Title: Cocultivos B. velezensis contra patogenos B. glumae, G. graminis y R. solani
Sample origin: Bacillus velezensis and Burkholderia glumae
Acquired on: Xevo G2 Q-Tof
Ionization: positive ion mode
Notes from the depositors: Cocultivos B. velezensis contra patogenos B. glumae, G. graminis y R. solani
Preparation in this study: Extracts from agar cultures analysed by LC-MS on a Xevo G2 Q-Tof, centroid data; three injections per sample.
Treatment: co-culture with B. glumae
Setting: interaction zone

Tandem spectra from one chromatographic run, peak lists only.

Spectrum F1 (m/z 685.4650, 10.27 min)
86.1003 58
154.1643 12
155.1152 9
169.1002 7
183.1211 6
185.1677 8
199.1864 100
200.1905 12
201.1272 42
202.1304 6
213.1695 7
215.1100 5
222.9471 5
227.1797 43
229.1245 17
245.1931 12
253.2378 5
267.2553 6
281.2260 11
282.2383 7
296.1842 6
441.2804 9

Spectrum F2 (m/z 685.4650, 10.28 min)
86.1013 57
87.1028 10
183.1202 17
199.1878 100
201.1264 64
213.1707 6
216.1132 9
227.1770 35
227.1936 17
229.1112 6
229.1286 11
267.2542 16
296.2057 17
296.2483 7
328.1938 49
342.2177 10
381.3081 7
387.2571 6
395.2751 9
413.2946 7
441.2815 12
546.4494 7

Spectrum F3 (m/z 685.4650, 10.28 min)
86.0994 71
87.1048 11
141.1040 8
155.1304 11
183.1193 14
185.1708 25
187.1146 8
199.1878 100
201.1286 83
217.1412 7
227.1822 41
228.1834 9
229.1227 24
253.2342 9
266.1815 9
295.2531 9
328.1888 24
342.2103 9
346.2148 9
395.2773 8
402.9684 8
441.2828 20

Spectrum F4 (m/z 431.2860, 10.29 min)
83.0883 2
91.0603 2
122.0553 1
138.9887 1
229.1263 4
287.1681 41
288.1710 4
431.2862 100

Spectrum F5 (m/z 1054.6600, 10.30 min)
86.1007 24
172.1207 14
201.1274 26
217.1422 81
229.1247 29
240.2356 12
245.1385 73
245.1912 15
283.1759 13
328.1938 45
342.2068 15
344.2077 15
352.2567 100
353.2630 16
360.1666 24
370.2661 78
371.2701 15
459.2390 46
483.2994 31
501.3088 34
614.3966 19
703.4158 30

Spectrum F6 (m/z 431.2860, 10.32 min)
91.0565 2
229.1276 2
287.1683 38
288.1704 6
431.2863 100

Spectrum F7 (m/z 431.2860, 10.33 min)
91.0581 3
229.1259 2
287.1695 39
288.1696 7
431.2870 100

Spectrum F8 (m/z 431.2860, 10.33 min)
91.0576 3
229.1255 2
287.1691 31
287.2167 1
288.1712 5
431.2871 100

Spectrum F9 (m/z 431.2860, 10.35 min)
91.0597 2
229.1317 2
245.1189 2
287.1683 43
288.1783 4
431.2867 100

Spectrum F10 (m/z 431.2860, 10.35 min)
91.0569 2
229.1311 3
245.1198 2
287.1702 44
288.1725 4
431.2867 100

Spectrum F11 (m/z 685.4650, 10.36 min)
86.0692 4
86.1002 50
87.1029 6
138.0925 4
154.1620 5
183.1174 13
185.1702 16
199.1853 100
200.1883 8
201.1288 37
213.1663 8
215.1130 6
227.1817 31
229.1233 21
267.3328 4
296.2015 4
326.2502 6
328.1964 7
342.2113 9
423.2667 6
441.2783 10
451.2515 11

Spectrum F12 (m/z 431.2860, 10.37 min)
91.0584 4
229.1282 2
266.1031 2
287.1688 50
288.1738 9
302.0607 3
330.0978 2
431.2865 100

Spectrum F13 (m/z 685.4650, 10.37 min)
86.0996 79
87.0994 5
154.1576 19
169.1001 9
183.1169 18
185.0758 6
185.1704 18
186.1751 6
199.1858 100
200.1888 19
201.1285 87
212.0932 6
213.1634 17
227.1823 77
229.1237 11
245.1906 15
295.2415 9
328.1913 39
329.1858 7
342.2129 16
395.2824 9
423.2718 6

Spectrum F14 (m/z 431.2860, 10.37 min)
91.0561 3
111.0841 2
149.0281 9
178.1261 3
245.1224 2
252.0695 6
272.0186 3
273.0672 3
286.0170 3
286.1871 2
287.1689 71
288.1665 8
302.0695 2
327.9671 3
431.2855 100

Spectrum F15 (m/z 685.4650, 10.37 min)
86.0994 64
154.1656 9
155.1221 7
183.1155 13
185.1695 13
187.1189 4
199.1851 100
200.1886 10
201.1299 63
202.1330 7
213.1632 14
215.1095 8
227.1831 59
228.1854 8
229.1262 20
245.1892 5
267.2483 13
283.1770 4
328.1929 24
342.2119 11
395.2744 9
441.2797 6

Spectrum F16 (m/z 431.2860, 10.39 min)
91.0557 5
138.9881 2
149.0299 24
150.0542 2
156.0228 3
158.0192 3
158.0377 4
162.1324 4
230.1264 3
239.0498 4
242.0408 4
252.0722 6
266.0810 5
273.0320 2
274.0696 5
275.0681 3
287.1672 55
288.1685 10
300.0534 2
301.0544 3
304.0527 5
431.2856 100

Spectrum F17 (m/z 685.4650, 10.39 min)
86.0999 91
132.1030 6
183.1204 12
185.1698 28
199.1858 100
200.1920 19
201.1297 60
213.1632 6
215.1077 19
227.1816 84
228.1872 11
229.1230 31
245.1925 17
267.2493 7
296.1969 8
296.2307 7
328.1944 30
329.1987 5
342.2118 15
395.2740 8
413.2883 5
441.2867 14

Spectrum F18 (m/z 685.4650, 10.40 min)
72.0872 7
86.0997 96
132.1059 7
154.1642 14
169.1003 8
171.1920 9
183.1187 16
185.1676 20
199.1856 100
200.1884 15
201.1276 75
202.1412 6
213.1683 8
215.1098 17
227.1828 96
229.1250 25
295.2451 8
296.2073 7
308.2401 8
328.1967 20
329.1981 6
342.2087 16

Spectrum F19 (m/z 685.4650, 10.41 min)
86.0996 84
183.1193 12
185.1636 19
199.1851 100
200.1895 7
201.1278 55
202.1340 6
213.1630 8
215.1151 13
227.1823 46
228.1847 5
229.1256 13
245.1915 15
253.2345 6
255.1703 5
267.2501 9
283.2628 6
296.2025 12
328.1923 22
329.1956 6
342.2110 11
441.2813 6

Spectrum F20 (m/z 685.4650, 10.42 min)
86.1000 64
154.1588 6
183.1088 8
185.1714 17
199.1844 100
200.1965 8
201.1291 35
202.1308 6
213.1609 7
215.1097 8
223.1450 6
227.1817 47
228.1817 6
229.1246 12
229.1665 8
245.1919 7
267.2515 13
296.2015 11
328.1931 16
342.2129 13
395.2674 6
484.1477 6

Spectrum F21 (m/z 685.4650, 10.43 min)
86.0995 85
100.0459 7
147.0703 8
171.1930 7
183.1183 20
185.1696 20
199.1866 100
200.1910 11
201.1279 52
213.1640 17
215.1069 28
227.1816 56
229.1248 28
267.2476 8
296.2041 10
328.1867 33
342.2079 18
396.2635 7
413.2838 8
441.2775 10
508.3290 10
655.3425 14

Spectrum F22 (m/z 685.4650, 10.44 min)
86.1003 61
183.1214 8
199.1862 100
200.1964 11
201.1276 43
210.0410 7
211.1385 6
213.1658 8
215.1144 5
227.1796 55
229.1224 8
267.2486 14
281.0591 7
282.1856 5
296.1877 5
300.2631 6
328.1973 17
328.2127 6
395.2740 7
396.2508 5
396.2818 5
527.4543 5

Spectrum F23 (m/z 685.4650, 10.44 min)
72.0838 13
86.1007 85
87.1044 17
95.0841 8
169.1024 13
185.1687 20
197.2018 9
199.1873 100
201.1280 73
213.1605 7
215.1128 12
227.1839 62
229.1265 20
230.1299 7
254.2357 7
296.2018 7
297.1822 10
328.1940 42
342.2213 20
395.2664 9
396.2527 8
441.2786 11

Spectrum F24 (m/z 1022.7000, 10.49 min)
86.0999 48
199.1864 67
201.1293 45
227.1818 91
229.1250 34
245.1929 21
283.2072 15
296.2056 14
328.1946 56
338.2396 100
339.2433 16
342.2101 45
356.2503 86
395.2749 18
396.2648 13
441.2803 71
451.3274 43
455.2947 14
469.3370 75
470.3412 13
582.4241 31
685.4639 36

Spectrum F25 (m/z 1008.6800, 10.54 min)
86.0997 48
183.1184 20
185.1713 22
199.1866 66
201.1275 57
227.1814 100
229.1239 44
283.1686 18
326.2509 16
328.1937 78
338.2397 100
342.2137 32
356.2503 91
441.2814 78
442.2876 19
451.3247 26
455.3194 27
469.3350 35
554.3682 28
568.4092 17
582.4218 19
671.4481 35

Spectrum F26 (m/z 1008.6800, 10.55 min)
86.0998 43
185.1684 26
199.1861 70
201.1283 61
213.1640 23
227.1808 71
229.1239 55
231.1784 16
297.1930 15
328.1938 69
338.2388 100
342.2100 16
346.2025 25
356.2499 77
427.3215 19
437.3067 17
441.2810 68
442.2936 30
451.3207 29
455.3225 24
469.3349 51
671.4450 25

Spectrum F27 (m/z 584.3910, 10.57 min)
105.0697 1
133.0877 2
136.0642 1
140.0849 1
187.0974 1
226.2614 1
247.1982 1
288.9521 1
323.1571 1
333.3156 1
340.2995 1
376.2135 1
417.0384 1
450.1538 1
461.7079 1
466.3810 1
479.4055 1
484.0264 1
486.3263 1
541.7606 1
554.4843 1
584.3928 100

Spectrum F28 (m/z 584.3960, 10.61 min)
80.1095 1
87.1040 1
89.0627 1
151.0505 1
168.9738 1
172.1151 1
225.1223 1
270.2856 1
287.1557 1
299.2591 1
310.1067 1
345.1872 1
548.6132 1
584.3924 100

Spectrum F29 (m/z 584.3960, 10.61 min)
120.0850 1
130.0465 1
131.0581 1
155.0884 1
227.1357 1
271.9208 1
283.2663 1
283.2814 1
286.2788 1
312.3018 1
331.2309 1
334.3122 1
341.1874 1
359.3615 1
376.7401 1
527.3204 1
531.3671 1
543.8232 1
584.3913 100

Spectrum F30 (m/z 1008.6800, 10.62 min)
86.1001 40
185.1687 25
199.1867 52
201.1285 47
227.1814 76
229.1252 34
231.1762 20
283.1719 15
310.2429 13
328.1945 81
328.2530 14
338.2396 92
342.2125 27
356.2491 100
395.2700 19
441.2811 67
451.3250 38
455.3183 13
469.3352 52
470.3395 13
582.4262 17
671.4431 26

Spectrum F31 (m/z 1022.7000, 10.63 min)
86.1003 42
185.1701 19
199.1851 74
201.1287 51
227.1813 100
229.1232 46
245.1901 23
310.2397 17
328.1939 88
338.2409 90
342.2094 33
356.2512 71
357.2487 17
395.2766 22
441.2796 68
441.3445 19
451.3253 53
455.2948 21
469.3347 80
470.3436 23
582.4243 33
685.4650 41

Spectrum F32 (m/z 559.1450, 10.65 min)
223.0665 1
328.9998 1
387.2989 1
559.1423 100

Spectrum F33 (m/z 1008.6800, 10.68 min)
86.0992 42
185.1712 21
199.1859 61
201.1290 41
213.1646 15
227.1815 85
229.1228 36
231.1764 20
328.1949 69
338.2388 93
339.2414 17
342.2108 27
356.2512 100
357.2545 14
395.2729 15
441.2806 62
451.3254 41
455.3107 14
469.3371 71
470.3418 13
582.4240 23
671.4502 35

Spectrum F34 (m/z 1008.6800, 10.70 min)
86.1000 39
185.1704 24
199.1867 61
201.1282 47
227.1817 96
229.1230 38
231.1783 25
283.1720 17
283.2114 17
328.1953 91
328.2581 16
338.2393 100
342.2120 26
356.2517 94
395.2750 20
441.2802 66
451.3264 45
455.3160 24
469.3401 59
564.4179 16
582.4198 19
671.4518 27

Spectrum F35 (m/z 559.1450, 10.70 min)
83.0924 1
87.0479 1
89.0631 2
111.0480 1
133.0890 1
155.0771 1
170.0946 1
174.1269 2
209.0441 1
359.0743 1
387.2840 1
423.2652 1
443.3113 1
501.3876 1
526.2966 1
559.1440 100

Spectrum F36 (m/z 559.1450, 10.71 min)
169.1002 1
174.1304 3
177.1224 1
199.1391 1
210.0435 1
214.1656 1
267.0175 1
283.0589 1
303.1383 1
333.1941 1
387.2945 1
421.2543 1
463.2427 1
479.2569 1
485.3742 1
486.1081 1
487.3282 1
550.6299 2
555.4290 1
556.2061 1
559.1413 100

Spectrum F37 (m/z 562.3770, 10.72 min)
124.1220 2
135.1243 2
140.0788 1
140.9106 1
153.1166 3
172.1026 1
172.1168 2
228.1760 1
235.1776 1
270.2582 1
271.1622 2
312.3283 2
354.8794 1
359.2061 2
406.2287 2
415.9958 1
424.0100 2
503.7850 1
551.8915 3
555.2635 1
560.7529 1
562.3771 100

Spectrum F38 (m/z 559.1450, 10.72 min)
67.0343 1
89.0640 3
131.0863 2
133.0931 1
144.0809 2
155.0732 1
169.1003 1
185.1341 3
192.0605 1
199.1386 2
255.1135 1
300.1973 1
331.2111 1
333.2013 2
357.2356 1
369.1299 1
377.2222 4
387.2714 1
387.2877 5
390.0887 1
408.9969 1
559.1426 100

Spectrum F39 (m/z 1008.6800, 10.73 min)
86.1003 56
130.0567 22
185.1711 39
199.1851 56
201.1281 47
213.1659 29
226.2220 24
227.1795 91
229.1254 41
231.1777 22
283.2010 25
296.1999 25
310.2432 27
328.1939 78
338.2415 100
342.2105 24
356.2511 81
395.2759 24
441.2761 52
451.3256 27
469.3385 49
582.4154 21

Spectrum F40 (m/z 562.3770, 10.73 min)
86.0934 1
86.0985 1
93.0732 1
100.0807 1
144.0840 2
182.0902 1
189.1008 1
206.0761 2
209.1557 2
210.1057 1
304.3213 2
307.9615 2
312.3052 2
326.2757 3
367.1424 2
367.3727 1
380.0016 1
382.3281 2
404.1201 1
449.1532 2
545.4282 2
562.3815 100

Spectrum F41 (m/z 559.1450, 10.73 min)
156.0843 2
174.1329 5
177.1152 7
253.0866 3
270.8998 2
377.2142 3
387.2873 8
410.4322 3
435.2463 2
443.2862 2
498.1324 3
499.1370 2
501.3992 3
501.8483 2
550.6456 3
559.1412 100

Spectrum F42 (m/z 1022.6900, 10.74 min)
86.1002 64
199.1860 73
201.1283 58
213.1665 20
227.1816 95
229.1245 39
245.1933 34
283.2033 18
328.1936 100
338.2397 83
339.2452 19
342.2097 40
356.2505 78
395.2763 27
396.2609 19
423.3315 16
441.2802 79
442.2787 17
451.3280 34
469.3393 72
582.4216 39
685.4620 48

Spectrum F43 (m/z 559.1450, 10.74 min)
85.1043 4
89.0683 5
91.0566 5
133.0915 5
135.1185 3
136.0720 3
152.1125 4
155.0187 3
181.2115 3
227.0488 5
229.0431 4
230.1152 3
242.1397 3
269.0918 4
357.2360 4
371.2584 5
372.2932 4
387.2910 7
388.2859 8
391.2032 9
444.2382 6
559.1491 100

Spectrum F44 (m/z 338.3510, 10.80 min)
57.0718 13
67.0580 22
69.0742 44
77.0432 15
79.0583 37
81.0743 77
83.0888 75
85.1038 24
86.0620 26
91.0579 23
93.0728 100
95.0891 92
97.0705 50
97.1036 75
100.0800 24
107.0875 50
109.1043 23
111.0845 23
114.0958 16
121.1066 42
135.1223 43
149.1372 15

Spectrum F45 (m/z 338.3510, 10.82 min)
67.0579 30
69.0725 44
77.0417 41
79.0582 39
81.0732 100
83.0887 99
86.1020 18
91.0581 42
93.0737 95
95.0885 60
97.0690 46
97.1055 75
100.0781 41
107.0891 62
109.1060 43
111.0852 46
111.1212 19
114.0954 19
121.1061 38
125.0988 22
135.1199 44
149.1395 18

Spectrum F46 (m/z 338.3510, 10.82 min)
67.0582 14
69.0744 41
77.0406 30
79.0578 34
81.0738 37
83.0534 13
83.0887 100
91.0602 15
93.0730 59
95.0894 70
97.0690 15
97.1053 57
100.0798 15
107.0896 51
109.1050 25
111.0844 20
114.0964 15
121.1042 37
123.1221 11
125.0979 19
135.1209 27
149.1379 14

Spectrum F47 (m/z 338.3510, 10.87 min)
67.0576 35
69.0739 46
72.0845 16
77.0439 26
79.0580 29
81.0729 65
83.0520 26
83.0889 83
86.0632 17
91.0571 24
93.0738 100
95.0883 58
97.0697 31
97.1053 52
100.0773 29
107.0890 62
109.1046 30
111.0838 18
114.0958 16
121.1049 46
125.1019 19
135.1212 18

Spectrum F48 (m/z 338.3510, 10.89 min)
67.0579 31
69.0732 39
71.0898 14
77.0410 22
79.0575 50
81.0732 73
83.0892 97
86.0643 18
91.0571 41
93.0735 77
95.0900 100
96.0904 17
97.0675 32
97.1053 84
100.0792 27
107.0898 65
109.1030 23
111.0848 33
114.0968 15
121.1059 47
135.1223 64
139.1169 17

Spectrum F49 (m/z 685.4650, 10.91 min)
86.1003 62
87.1007 7
154.1623 7
155.1213 4
183.1180 9
185.1684 17
199.1853 100
200.1892 12
201.1290 54
202.1286 4
213.1648 7
215.1027 9
227.1791 63
228.1757 12
229.1233 25
245.1974 7
267.2464 8
295.2481 4
296.2022 9
328.1963 20
342.2095 11
441.2718 5

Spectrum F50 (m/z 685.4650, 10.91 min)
72.0834 8
86.0999 54
154.1668 6
183.1186 11
185.1715 9
187.1087 6
199.1862 100
200.1903 10
201.1289 45
202.1331 9
213.1629 10
215.1066 8
216.1103 5
227.1813 59
228.1842 6
229.1239 14
245.1906 10
296.2032 6
328.1989 10
342.2131 10
395.2689 5
441.2810 6

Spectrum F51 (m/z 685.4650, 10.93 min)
72.0839 5
86.0998 90
143.1193 5
154.1620 6
169.1012 10
183.1178 15
185.1717 14
199.1861 100
200.1896 8
201.1303 47
213.1590 10
215.1076 13
227.1823 66
228.1839 7
229.1216 20
245.1979 4
253.2318 7
267.2456 13
295.2423 5
328.1929 13
329.2051 5
342.2159 10

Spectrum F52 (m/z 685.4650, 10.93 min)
86.1002 75
87.1031 5
154.1609 10
183.1151 16
185.1699 12
187.1142 4
199.1850 100
200.1887 10
201.1281 68
202.1340 8
213.1669 10
215.1064 11
227.1826 42
228.1886 5
229.1263 12
245.1895 7
255.1729 5
267.2506 6
296.2035 4
328.1963 24
342.2079 7
413.2751 4

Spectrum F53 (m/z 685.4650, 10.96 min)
86.1001 70
154.1639 9
183.1173 7
185.1700 12
199.1866 100
200.1902 10
201.1299 44
213.1671 10
215.1115 6
227.1812 51
228.1849 8
229.1232 15
245.1945 8
253.2326 8
267.2549 6
325.1753 4
328.1931 10
329.1891 6
342.2067 13
343.2137 6
395.2736 5
441.2870 10

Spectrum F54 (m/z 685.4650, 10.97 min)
72.0855 9
86.0997 96
87.1002 8
154.1629 7
183.1235 5
185.1692 16
187.1128 7
199.1869 100
200.1887 8
201.1289 66
213.1670 8
215.1090 14
227.1823 85
228.1791 9
229.1253 17
245.1976 11
267.2529 14
296.2064 6
328.1938 39
342.2055 15
395.2519 5
441.2817 8

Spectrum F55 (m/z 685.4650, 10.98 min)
86.0998 58
154.1646 8
183.1186 5
185.1694 12
199.1862 100
200.1929 13
201.1283 45
202.1345 6
213.1682 7
215.1086 6
227.1836 46
228.1827 5
229.1220 11
245.1921 7
267.2502 9
282.1905 6
283.1754 6
295.2502 4
296.2067 9
328.1961 20
342.2161 6
395.2756 5

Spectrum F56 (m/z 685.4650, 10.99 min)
86.0998 94
156.0966 4
169.1019 5
183.1189 11
185.1752 10
199.1859 100
200.1880 7
201.1286 42
202.1293 5
213.1680 10
215.1035 8
227.1823 59
228.1808 10
229.1224 21
230.1208 5
245.1914 9
267.2462 14
281.2288 5
328.1949 32
329.2005 4
441.2766 6
667.4330 4

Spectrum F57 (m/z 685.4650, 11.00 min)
86.1001 66
154.1583 5
181.1729 5
183.1186 15
185.1709 11
187.1113 5
199.1861 100
200.1892 13
201.1290 50
213.1658 7
215.1094 8
227.1823 51
229.1236 22
245.2000 6
253.2354 6
267.2483 7
296.2109 4
325.1814 4
328.1961 18
342.2081 6
395.2739 5
441.2754 5

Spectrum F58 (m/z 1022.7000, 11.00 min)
86.0999 59
183.1172 19
199.1858 58
201.1287 40
227.1815 91
229.1239 37
245.1919 23
283.2063 13
328.1934 63
338.2392 84
342.2101 42
356.2505 100
357.2539 15
395.2745 23
413.2822 16
441.2796 81
451.3242 45
469.3381 76
470.3420 16
554.3723 15
582.4233 24
685.4634 27

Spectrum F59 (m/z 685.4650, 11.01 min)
86.1000 65
87.1029 7
154.1613 7
183.1216 5
185.1701 13
199.1874 100
200.1902 7
201.1299 52
202.1295 5
213.1629 5
214.1610 7
215.1087 11
227.1828 57
228.1798 7
229.1225 14
245.1953 11
267.2504 8
295.2403 6
328.1975 41
329.1983 5
342.2091 7
441.2827 6

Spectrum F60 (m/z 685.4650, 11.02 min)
72.0816 5
86.0997 57
87.1035 4
154.1636 8
183.1206 10
185.1689 16
199.1855 100
200.1913 17
201.1285 47
202.1292 6
213.1646 10
215.1074 9
227.1808 44
228.1819 10
229.1234 17
253.2314 8
267.2477 8
282.1883 5
328.1983 13
342.2109 6
395.2746 6
441.2758 9

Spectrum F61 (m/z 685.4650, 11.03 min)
86.0996 100
132.1063 8
154.1616 5
183.1187 6
185.1708 12
199.1864 91
200.1836 16
201.1303 70
213.1653 10
215.1078 7
227.1809 51
229.1206 20
245.1952 6
253.2277 5
267.2473 7
296.2067 9
325.1752 4
328.1904 35
342.2141 13
343.2137 4
395.2767 6
396.2587 5

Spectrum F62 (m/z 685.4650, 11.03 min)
86.1003 100
183.1183 19
185.1736 12
199.1857 92
201.1273 56
202.1328 9
211.1136 8
213.1660 17
215.1097 13
227.1828 93
228.1812 7
229.1230 21
245.1943 16
253.2298 9
267.2464 19
295.2478 11
296.2049 8
324.1979 6
328.1943 36
342.2124 16
395.2737 9
442.2855 11

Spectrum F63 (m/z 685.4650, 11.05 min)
86.1005 79
154.1622 13
169.1019 5
183.1235 14
185.1730 20
187.1170 15
199.1847 100
200.1908 7
201.1272 43
203.1362 4
213.1626 16
227.1828 50
228.1783 6
229.1215 25
245.1896 8
295.2340 7
296.2101 10
325.1852 5
328.1886 31
342.2042 8
441.2757 17
526.3718 6
